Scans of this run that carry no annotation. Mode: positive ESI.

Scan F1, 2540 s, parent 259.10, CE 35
105.07 (100), 127.06 (25), 132.99 (63), 135.12 (1), 227.15 (2), 241.11 (4)

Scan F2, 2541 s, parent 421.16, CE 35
297.24 (2), 352.06 (1), 353.20 (1), 361.15 (100)

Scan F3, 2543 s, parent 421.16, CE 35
297.24 (1), 352.03 (2), 353.17 (1), 361.14 (100)

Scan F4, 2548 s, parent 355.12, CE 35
299.11 (100), 300.08 (1), 337.23 (2)

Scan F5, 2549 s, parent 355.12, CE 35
299.06 (100)

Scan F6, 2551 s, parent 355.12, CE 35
299.08 (100), 300.19 (2)

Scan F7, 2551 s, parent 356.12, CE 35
299.17 (46), 300.11 (100), 301.17 (1)

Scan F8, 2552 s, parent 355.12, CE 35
299.12 (100), 300.16 (2)

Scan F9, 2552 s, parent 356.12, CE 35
299.15 (85), 300.11 (100), 301.15 (1)

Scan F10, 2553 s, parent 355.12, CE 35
299.12 (100), 300.10 (2)

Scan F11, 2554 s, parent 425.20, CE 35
221.17 (1), 351.17 (1), 369.14 (7), 407.18 (100)

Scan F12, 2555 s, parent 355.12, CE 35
299.10 (100), 300.18 (1)

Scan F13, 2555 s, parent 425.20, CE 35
221.12 (2), 351.22 (2), 369.13 (8), 407.17 (100)

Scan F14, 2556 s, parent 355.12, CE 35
299.08 (100), 300.19 (1)

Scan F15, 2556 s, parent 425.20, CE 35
221.17 (2), 351.24 (2), 369.17 (8), 407.16 (100)

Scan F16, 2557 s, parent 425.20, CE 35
221.19 (2), 351.21 (2), 369.12 (8), 407.14 (100)

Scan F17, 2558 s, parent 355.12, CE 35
299.10 (100), 300.10 (1)

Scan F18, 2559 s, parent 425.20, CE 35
221.11 (2), 351.23 (2), 369.13 (7), 407.16 (100)

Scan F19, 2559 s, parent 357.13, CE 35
123.14 (2), 153.10 (2), 179.05 (100), 231.11 (5), 283.10 (9), 300.20 (1), 301.13 (13), 339.21 (5)

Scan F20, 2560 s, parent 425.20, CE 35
221.17 (1), 351.14 (2), 369.15 (9), 407.15 (100)

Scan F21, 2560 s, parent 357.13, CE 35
123.12 (2), 153.12 (2), 179.06 (100), 231.10 (5), 283.15 (9), 300.37 (2), 301.12 (13), 339.24 (5)

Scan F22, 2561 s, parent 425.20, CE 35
221.17 (2), 351.15 (2), 369.13 (10), 407.15 (100)

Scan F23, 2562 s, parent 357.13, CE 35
123.06 (1), 153.02 (2), 179.04 (100), 231.19 (5), 283.09 (10), 301.07 (12), 315.12 (1), 339.20 (6)

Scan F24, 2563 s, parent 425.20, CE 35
221.17 (2), 351.22 (2), 369.11 (12), 407.15 (100)

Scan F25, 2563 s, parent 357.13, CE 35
123.05 (2), 153.10 (2), 179.03 (100), 213.10 (1), 231.07 (5), 283.08 (9), 300.40 (1), 301.09 (12), 315.16 (1), 339.14 (5)

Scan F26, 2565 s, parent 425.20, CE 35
221.17 (3), 247.23 (1), 351.14 (5), 357.05 (2), 369.16 (21), 379.19 (2), 396.90 (1), 407.24 (100)

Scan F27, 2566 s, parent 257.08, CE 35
103.14 (5), 104.99 (1), 131.05 (77), 147.17 (3), 151.14 (4), 153.03 (100), 173.05 (23), 179.14 (9), 215.15 (18), 229.12 (2), 239.09 (3)

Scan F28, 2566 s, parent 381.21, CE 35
171.17 (1), 183.07 (3), 281.21 (1), 289.15 (1), 297.23 (4), 307.21 (100), 313.05 (2), 325.07 (56), 363.23 (5)

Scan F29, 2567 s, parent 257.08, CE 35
103.10 (5), 105.16 (2), 131.14 (81), 145.14 (1), 147.20 (3), 151.03 (4), 153.00 (100), 173.07 (23), 179.04 (9), 191.05 (1), 215.09 (19), 229.09 (2), 239.18 (2)

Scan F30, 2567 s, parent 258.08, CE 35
103.05 (4), 104.17 (5), 105.13 (1), 131.07 (64), 132.07 (96), 146.16 (2), 147.17 (3), 148.10 (5), 151.04 (4), 152.24 (7), 153.06 (100), 154.12 (89), 173.11 (15), 174.06 (38), 179.08 (6), 180.12 (11), 192.10 (1), 212.18 (2), 215.11 (7), 216.08 (31), 230.21 (2), 240.09 (6)

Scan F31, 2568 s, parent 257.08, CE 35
103.06 (5), 131.05 (82), 145.09 (1), 147.17 (3), 151.10 (5), 153.03 (100), 173.03 (24), 179.14 (9), 215.15 (20), 229.16 (2), 239.13 (2)

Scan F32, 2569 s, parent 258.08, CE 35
103.05 (4), 104.10 (5), 105.11 (1), 131.07 (58), 132.08 (93), 146.21 (2), 147.11 (2), 148.06 (4), 151.05 (4), 152.13 (5), 153.07 (100), 154.11 (89), 173.08 (12), 174.08 (33), 179.04 (7), 180.08 (10), 192.07 (1), 212.16 (1), 215.09 (4), 216.18 (28), 230.06 (2), 240.13 (6)

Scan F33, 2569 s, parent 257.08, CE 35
103.10 (5), 131.09 (83), 145.04 (1), 147.15 (4), 151.01 (4), 153.03 (100), 173.08 (25), 179.12 (10), 215.10 (18), 229.18 (2), 239.08 (3)

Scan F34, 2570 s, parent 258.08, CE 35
103.15 (3), 104.17 (3), 106.11 (1), 111.16 (1), 131.08 (64), 132.10 (88), 146.15 (1), 147.06 (2), 148.14 (5), 151.02 (3), 152.03 (4), 153.01 (100), 154.04 (88), 172.99 (13), 174.05 (33), 179.03 (7), 180.04 (9), 192.14 (1), 215.08 (4), 216.07 (31), 230.19 (3), 240.15 (5)

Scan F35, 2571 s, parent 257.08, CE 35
103.14 (6), 105.08 (1), 131.07 (77), 145.22 (1), 147.16 (3), 151.12 (4), 153.03 (100), 173.05 (24), 179.11 (9), 215.17 (20), 229.17 (2), 239.14 (2)

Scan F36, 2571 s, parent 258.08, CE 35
103.06 (5), 104.07 (5), 105.12 (2), 131.06 (65), 132.08 (87), 146.14 (1), 147.19 (3), 148.13 (4), 151.05 (4), 152.22 (5), 153.06 (100), 154.03 (86), 173.05 (14), 174.06 (36), 179.21 (7), 180.06 (10), 192.04 (2), 215.07 (5), 216.11 (26), 230.17 (2), 240.19 (5)

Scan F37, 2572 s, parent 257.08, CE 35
103.04 (4), 105.11 (1), 131.06 (79), 147.17 (4), 151.11 (4), 153.04 (100), 173.12 (23), 179.12 (9), 191.11 (1), 215.09 (18), 229.20 (2), 239.16 (2)

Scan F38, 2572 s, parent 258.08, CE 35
103.05 (5), 104.14 (5), 105.09 (1), 106.16 (1), 131.07 (64), 132.08 (93), 146.14 (1), 147.15 (3), 148.15 (4), 151.07 (5), 152.24 (6), 153.07 (100), 154.04 (93), 172.12 (1), 173.10 (12), 174.07 (31), 179.05 (8), 180.14 (11), 215.03 (6), 216.09 (32), 230.16 (4), 240.14 (5)

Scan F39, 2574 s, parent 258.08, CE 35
103.08 (5), 104.07 (5), 105.04 (2), 106.16 (1), 131.07 (64), 132.10 (89), 147.28 (3), 148.24 (4), 151.06 (4), 152.21 (7), 153.08 (100), 154.05 (87), 173.10 (13), 174.07 (32), 179.03 (7), 180.06 (12), 192.02 (1), 212.11 (1), 215.10 (5), 216.09 (29), 230.21 (3), 240.11 (4)

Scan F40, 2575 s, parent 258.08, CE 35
103.08 (4), 104.08 (5), 105.11 (1), 131.07 (61), 132.10 (84), 146.18 (1), 147.18 (2), 148.11 (4), 151.02 (5), 152.22 (8), 153.04 (100), 154.06 (88), 173.09 (12), 174.07 (37), 179.06 (6), 180.10 (11), 192.01 (1), 212.12 (1), 215.08 (4), 216.08 (31), 230.13 (3), 240.03 (4)

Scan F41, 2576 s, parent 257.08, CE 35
103.11 (5), 105.14 (1), 131.08 (77), 145.16 (1), 147.17 (4), 151.10 (4), 153.01 (100), 173.05 (26), 179.09 (8), 190.99 (1), 215.05 (20), 229.13 (1), 239.05 (3)

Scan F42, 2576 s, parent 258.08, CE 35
103.04 (5), 104.06 (5), 105.15 (2), 106.15 (1), 131.08 (67), 132.08 (93), 146.12 (1), 147.18 (3), 148.22 (4), 151.10 (3), 152.09 (6), 153.01 (100), 154.02 (92), 173.07 (14), 174.10 (35), 179.05 (6), 180.05 (9), 212.09 (1), 215.04 (5), 216.08 (34), 230.20 (3), 240.09 (5)

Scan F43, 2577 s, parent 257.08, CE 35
103.17 (5), 105.08 (2), 131.02 (80), 147.09 (3), 151.14 (3), 153.11 (100), 173.10 (26), 179.12 (10), 190.99 (2), 215.19 (18), 229.22 (2), 239.21 (2)

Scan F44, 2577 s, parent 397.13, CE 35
283.17 (5), 285.17 (3), 337.16 (100), 340.33 (1), 341.23 (5), 355.12 (2), 379.34 (3)

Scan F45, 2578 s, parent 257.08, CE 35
103.12 (5), 105.15 (1), 131.08 (84), 145.12 (1), 147.17 (4), 151.01 (4), 153.04 (100), 173.10 (26), 179.09 (9), 215.07 (20), 229.18 (2), 239.11 (3)

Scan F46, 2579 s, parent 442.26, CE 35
351.12 (48), 407.08 (100), 424.15 (1)

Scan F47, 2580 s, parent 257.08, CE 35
103.04 (5), 105.12 (1), 131.05 (81), 145.10 (1), 147.12 (3), 151.12 (4), 153.09 (100), 173.05 (25), 179.11 (10), 215.10 (20), 229.17 (2), 239.11 (3)

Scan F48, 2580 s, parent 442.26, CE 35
309.26 (1), 351.13 (48), 407.10 (100), 424.21 (1)

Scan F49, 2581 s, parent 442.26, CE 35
309.25 (1), 351.12 (47), 407.07 (100)

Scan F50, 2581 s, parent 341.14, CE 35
147.13 (2), 165.13 (9), 191.15 (2), 221.18 (4), 285.11 (100)

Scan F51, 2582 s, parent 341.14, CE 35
147.14 (2), 165.11 (8), 191.13 (1), 221.13 (4), 285.11 (100)

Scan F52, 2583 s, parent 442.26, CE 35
309.24 (1), 351.13 (49), 407.08 (100)

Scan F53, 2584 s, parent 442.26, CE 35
309.27 (1), 351.11 (47), 407.07 (100)

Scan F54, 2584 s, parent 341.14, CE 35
147.07 (2), 165.13 (8), 191.07 (2), 221.16 (4), 285.06 (100)

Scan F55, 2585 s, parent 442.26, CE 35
309.27 (1), 351.16 (47), 407.07 (100)

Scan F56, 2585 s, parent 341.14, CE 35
147.14 (2), 165.08 (8), 191.15 (1), 221.12 (4), 285.08 (100)

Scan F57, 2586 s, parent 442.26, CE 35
309.22 (1), 351.14 (48), 407.10 (100)

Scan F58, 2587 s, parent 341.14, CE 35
147.15 (2), 165.10 (8), 191.11 (1), 221.10 (4), 285.09 (100)

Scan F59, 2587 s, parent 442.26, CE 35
309.26 (1), 351.13 (46), 407.12 (100), 424.13 (1)

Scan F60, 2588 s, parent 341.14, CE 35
147.04 (2), 165.11 (8), 191.14 (2), 221.13 (4), 285.10 (100)

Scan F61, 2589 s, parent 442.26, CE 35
309.28 (1), 351.11 (48), 407.09 (100)

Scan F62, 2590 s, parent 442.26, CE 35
309.26 (1), 351.12 (45), 407.10 (100), 424.30 (2), 425.09 (2)

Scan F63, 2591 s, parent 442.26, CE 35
309.27 (1), 351.13 (42), 407.10 (100), 424.51 (3), 425.12 (5)

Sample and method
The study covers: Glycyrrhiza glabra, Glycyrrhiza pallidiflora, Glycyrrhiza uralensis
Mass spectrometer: LTQ-FT (Thermo Fisher Scientific)
Run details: organism: Glycyrrhiza glabra; tissue: leaf; isolate: KDRI2022_SE34_GG0001
Project: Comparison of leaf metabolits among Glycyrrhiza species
